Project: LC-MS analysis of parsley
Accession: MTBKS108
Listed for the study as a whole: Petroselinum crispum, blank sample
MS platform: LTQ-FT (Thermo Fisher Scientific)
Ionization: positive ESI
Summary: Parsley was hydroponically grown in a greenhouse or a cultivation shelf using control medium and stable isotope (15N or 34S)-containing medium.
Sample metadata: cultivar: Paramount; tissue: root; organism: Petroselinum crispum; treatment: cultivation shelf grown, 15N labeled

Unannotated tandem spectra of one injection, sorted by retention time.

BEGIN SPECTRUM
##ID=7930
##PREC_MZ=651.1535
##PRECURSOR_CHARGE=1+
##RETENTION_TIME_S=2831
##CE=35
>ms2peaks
	271.0887 [1000]
	433.1595 [233]
	489.1916 [29]
END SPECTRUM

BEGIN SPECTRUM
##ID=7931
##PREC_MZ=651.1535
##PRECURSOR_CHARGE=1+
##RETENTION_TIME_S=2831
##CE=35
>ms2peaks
	271.0874 [1000]
	433.1649 [244]
	272.2036 [91]
	434.2508 [33]
	519.2358 [29]
	489.1486 [26]
END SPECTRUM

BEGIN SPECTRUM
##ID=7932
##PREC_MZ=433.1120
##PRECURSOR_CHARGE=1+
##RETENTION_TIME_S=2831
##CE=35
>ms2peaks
	271.1057 [1000]
END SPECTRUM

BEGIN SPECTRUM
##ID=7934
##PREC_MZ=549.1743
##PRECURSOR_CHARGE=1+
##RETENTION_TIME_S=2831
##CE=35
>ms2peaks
	531.2401 [1000]
	513.2559 [344]
	433.2211 [212]
	503.2822 [202]
	501.4135 [200]
	459.2335 [182]
	505.3365 [119]
	343.2565 [104]
	487.3339 [104]
	499.3588 [85]
	425.2248 [66]
	477.1800 [65]
	317.2204 [54]
	187.1172 [43]
	387.2048 [43]
	517.3139 [42]
	485.3065 [37]
	427.2418 [36]
	519.2809 [35]
	355.2445 [34]
	337.2472 [31]
	353.2178 [30]
END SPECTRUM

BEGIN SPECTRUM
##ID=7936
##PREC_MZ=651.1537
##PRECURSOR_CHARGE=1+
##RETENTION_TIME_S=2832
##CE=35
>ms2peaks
	271.1218 [1000]
	433.1022 [220]
	519.1779 [26]
	489.2172 [26]
END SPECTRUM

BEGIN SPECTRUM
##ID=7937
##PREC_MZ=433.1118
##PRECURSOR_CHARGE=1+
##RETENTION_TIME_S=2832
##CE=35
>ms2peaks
	271.0836 [1000]
END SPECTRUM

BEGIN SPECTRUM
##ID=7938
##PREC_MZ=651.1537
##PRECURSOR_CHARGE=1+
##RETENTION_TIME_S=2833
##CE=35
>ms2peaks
	271.1321 [1000]
	433.1055 [235]
	272.1761 [106]
	519.2453 [29]
	434.2019 [29]
	489.2532 [23]
END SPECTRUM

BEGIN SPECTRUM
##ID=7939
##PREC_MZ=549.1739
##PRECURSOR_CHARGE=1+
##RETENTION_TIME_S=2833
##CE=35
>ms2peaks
	531.2519 [1000]
	513.2570 [373]
	501.3382 [217]
	503.3207 [201]
	433.2590 [194]
	459.2923 [182]
	505.2430 [126]
	343.1863 [106]
	487.2673 [90]
	499.3133 [75]
	425.2090 [60]
	517.3194 [56]
	519.3734 [51]
	477.2299 [51]
	317.1636 [48]
	187.0006 [43]
	387.2940 [38]
	427.3208 [37]
	353.2217 [37]
	485.2257 [35]
	233.1516 [34]
	395.3408 [32]
END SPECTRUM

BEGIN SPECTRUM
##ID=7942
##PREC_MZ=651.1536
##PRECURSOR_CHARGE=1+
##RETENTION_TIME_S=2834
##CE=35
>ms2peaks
	271.0752 [1000]
	433.2062 [213]
	519.1972 [30]
	489.3431 [21]
END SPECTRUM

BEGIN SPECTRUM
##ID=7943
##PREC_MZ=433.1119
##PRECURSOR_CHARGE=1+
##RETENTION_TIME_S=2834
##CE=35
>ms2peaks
	271.0903 [1000]
END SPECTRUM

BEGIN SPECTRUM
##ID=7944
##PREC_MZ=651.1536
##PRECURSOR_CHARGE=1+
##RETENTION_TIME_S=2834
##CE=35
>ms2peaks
	271.0928 [1000]
	433.1212 [205]
	272.1651 [94]
	434.2139 [30]
	519.1984 [24]
	489.1443 [20]
END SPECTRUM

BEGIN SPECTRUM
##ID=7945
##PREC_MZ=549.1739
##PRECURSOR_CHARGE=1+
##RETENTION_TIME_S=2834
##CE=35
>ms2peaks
	531.2827 [1000]
	513.2586 [367]
	501.2639 [219]
	503.2542 [200]
	433.3178 [198]
	459.3390 [184]
	505.3270 [126]
	343.1738 [102]
	487.3179 [97]
	499.3016 [69]
	425.2520 [56]
	477.2117 [54]
	317.2239 [54]
	517.2248 [45]
	489.3176 [36]
	387.2695 [36]
	427.2272 [35]
	395.3228 [34]
	187.1529 [33]
	353.3131 [33]
	519.4355 [32]
	485.2970 [30]
END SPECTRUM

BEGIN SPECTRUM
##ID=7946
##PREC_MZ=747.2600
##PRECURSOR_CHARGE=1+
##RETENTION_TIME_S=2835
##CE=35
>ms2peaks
	567.2933 [1000]
	571.3052 [529]
	721.3892 [336]
	729.4976 [285]
	553.9114 [277]
	645.3926 [258]
	549.2112 [241]
	487.1750 [219]
	627.2347 [194]
	323.2403 [192]
	715.3049 [192]
	717.8253 [186]
	555.3492 [168]
	480.1994 [141]
	597.9822 [141]
	703.5131 [135]
	489.4785 [133]
	681.2010 [131]
	630.7883 [130]
	560.3707 [122]
	348.3122 [122]
	466.7077 [122]
END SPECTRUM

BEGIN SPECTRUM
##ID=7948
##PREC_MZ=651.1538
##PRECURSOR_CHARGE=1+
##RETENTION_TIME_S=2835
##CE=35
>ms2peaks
	271.1199 [1000]
	433.1945 [205]
	519.2516 [29]
	489.2801 [21]
END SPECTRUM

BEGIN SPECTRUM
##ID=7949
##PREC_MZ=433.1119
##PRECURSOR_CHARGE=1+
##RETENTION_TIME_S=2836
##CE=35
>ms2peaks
	271.1211 [1000]
END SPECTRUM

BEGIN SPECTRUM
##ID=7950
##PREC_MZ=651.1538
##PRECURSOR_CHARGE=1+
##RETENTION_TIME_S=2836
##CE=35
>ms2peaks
	271.0826 [1000]
	433.1459 [219]
	272.1408 [90]
	519.2070 [33]
	434.1914 [27]
	489.2059 [22]
END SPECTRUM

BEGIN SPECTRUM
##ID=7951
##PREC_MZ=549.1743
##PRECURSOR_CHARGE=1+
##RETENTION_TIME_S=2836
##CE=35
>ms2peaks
	531.2618 [1000]
	513.2726 [351]
	501.3333 [206]
	503.3729 [195]
	433.3118 [194]
	459.2692 [174]
	505.3163 [122]
	487.3392 [107]
	343.1666 [104]
	499.3206 [73]
	425.2956 [60]
	317.1392 [58]
	477.2452 [52]
	519.3571 [47]
	517.1077 [44]
	387.2103 [42]
	355.2061 [33]
	485.3012 [30]
	187.1247 [28]
	337.1507 [27]
	395.3240 [26]
	262.1563 [26]
END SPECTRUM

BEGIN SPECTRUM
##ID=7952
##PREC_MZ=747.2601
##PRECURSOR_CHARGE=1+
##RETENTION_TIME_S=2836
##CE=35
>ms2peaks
	729.5456 [1000]
	728.5650 [733]
	567.3440 [589]
	581.2883 [535]
	549.3431 [519]
	541.4149 [347]
	703.6205 [337]
	587.5444 [304]
	710.4958 [284]
	659.5386 [270]
	437.1696 [248]
	617.3486 [238]
	228.1143 [234]
	491.4221 [188]
	553.7039 [152]
	291.2786 [151]
	702.9391 [142]
	630.6857 [133]
	569.5600 [133]
	540.4601 [130]
	586.8146 [126]
	399.2927 [124]
END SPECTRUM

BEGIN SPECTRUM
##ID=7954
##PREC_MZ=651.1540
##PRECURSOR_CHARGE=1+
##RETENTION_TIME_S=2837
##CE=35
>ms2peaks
	271.1133 [1000]
	433.2031 [200]
	519.1960 [35]
	489.2697 [27]
END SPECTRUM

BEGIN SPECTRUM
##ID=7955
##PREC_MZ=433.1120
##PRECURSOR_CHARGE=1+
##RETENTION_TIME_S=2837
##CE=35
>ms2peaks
	271.0629 [1000]
END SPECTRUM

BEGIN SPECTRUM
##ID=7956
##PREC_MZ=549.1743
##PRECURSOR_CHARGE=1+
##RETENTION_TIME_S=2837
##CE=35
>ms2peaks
	531.3346 [1000]
	513.3634 [347]
	459.2593 [202]
	503.2423 [199]
	501.2800 [195]
	433.3193 [186]
	343.2539 [125]
	505.3100 [118]
	487.2731 [111]
	499.2238 [73]
	425.2738 [67]
	317.1420 [65]
	517.1407 [62]
	477.1260 [59]
	187.0479 [44]
	355.1276 [37]
	519.3517 [37]
	485.2882 [35]
	395.2943 [34]
	489.3381 [32]
	427.3353 [30]
	233.0494 [29]
END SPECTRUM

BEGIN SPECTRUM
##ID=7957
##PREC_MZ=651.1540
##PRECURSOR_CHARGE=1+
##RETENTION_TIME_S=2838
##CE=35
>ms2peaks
	271.1243 [1000]
	433.1443 [190]
	272.1194 [80]
	519.2457 [39]
	434.2631 [25]
	489.1550 [24]
END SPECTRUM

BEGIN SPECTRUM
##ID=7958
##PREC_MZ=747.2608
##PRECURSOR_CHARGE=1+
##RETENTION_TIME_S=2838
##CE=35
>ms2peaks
	437.3658 [1000]
	717.4870 [937]
	729.5131 [717]
	567.1698 [712]
	277.2325 [531]
	694.5977 [434]
	719.4083 [421]
	573.5235 [410]
	585.1650 [406]
	732.2100 [395]
	248.1880 [395]
	681.4799 [393]
	527.4615 [375]
	477.3532 [356]
	685.4010 [332]
	494.8782 [324]
	464.4052 [294]
	486.1170 [287]
	640.7294 [269]
	727.8626 [263]
	661.4848 [250]
	545.3362 [247]
END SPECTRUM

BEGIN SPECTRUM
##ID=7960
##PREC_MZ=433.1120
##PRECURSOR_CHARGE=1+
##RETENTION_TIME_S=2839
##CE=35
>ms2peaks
	271.0779 [1000]
END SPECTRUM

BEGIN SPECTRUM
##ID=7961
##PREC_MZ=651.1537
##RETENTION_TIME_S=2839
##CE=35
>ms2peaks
	271.0757 [1000]
	433.1598 [176]
	519.2385 [53]
END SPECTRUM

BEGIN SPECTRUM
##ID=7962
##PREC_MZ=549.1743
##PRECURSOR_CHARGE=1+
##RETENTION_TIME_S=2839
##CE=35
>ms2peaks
	531.2549 [1000]
	513.2988 [322]
	501.3096 [222]
	433.2426 [206]
	503.2723 [195]
	459.2356 [185]
	505.2714 [132]
	343.1649 [115]
	487.3718 [113]
	317.2505 [78]
	499.2314 [70]
	425.3009 [70]
	517.2573 [55]
	477.0961 [55]
	387.1411 [40]
	187.0240 [38]
	519.3172 [34]
	355.2589 [31]
	485.2840 [30]
	489.2971 [27]
	427.2462 [27]
	395.3582 [25]
END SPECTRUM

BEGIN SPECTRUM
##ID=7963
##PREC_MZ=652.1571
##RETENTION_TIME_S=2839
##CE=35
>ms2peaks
	271.0973 [1000]
	433.1887 [208]
	272.1391 [87]
	519.2270 [68]
	434.2797 [27]
END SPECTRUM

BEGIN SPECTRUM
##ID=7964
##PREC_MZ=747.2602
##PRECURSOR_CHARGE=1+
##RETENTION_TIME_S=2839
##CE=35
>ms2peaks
	733.5942 [1000]
	729.3516 [971]
	599.2395 [623]
	659.5765 [576]
	549.3381 [575]
	437.3159 [556]
	567.2341 [545]
	728.4942 [447]
	682.6605 [402]
	703.5778 [378]
	710.4632 [312]
	717.5015 [309]
	672.4225 [307]
	485.2168 [283]
	671.7530 [250]
	571.5037 [246]
	684.4158 [224]
	588.4603 [219]
	570.6036 [214]
	693.8763 [210]
	657.4553 [209]
	263.2500 [199]
END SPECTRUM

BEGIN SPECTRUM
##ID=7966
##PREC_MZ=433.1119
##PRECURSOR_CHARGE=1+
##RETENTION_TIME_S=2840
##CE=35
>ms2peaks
	271.1142 [1000]
END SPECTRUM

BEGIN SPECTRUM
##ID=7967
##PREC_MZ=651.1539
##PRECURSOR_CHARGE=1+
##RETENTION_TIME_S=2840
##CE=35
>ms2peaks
	271.1096 [1000]
	433.2216 [183]
	519.2461 [126]
END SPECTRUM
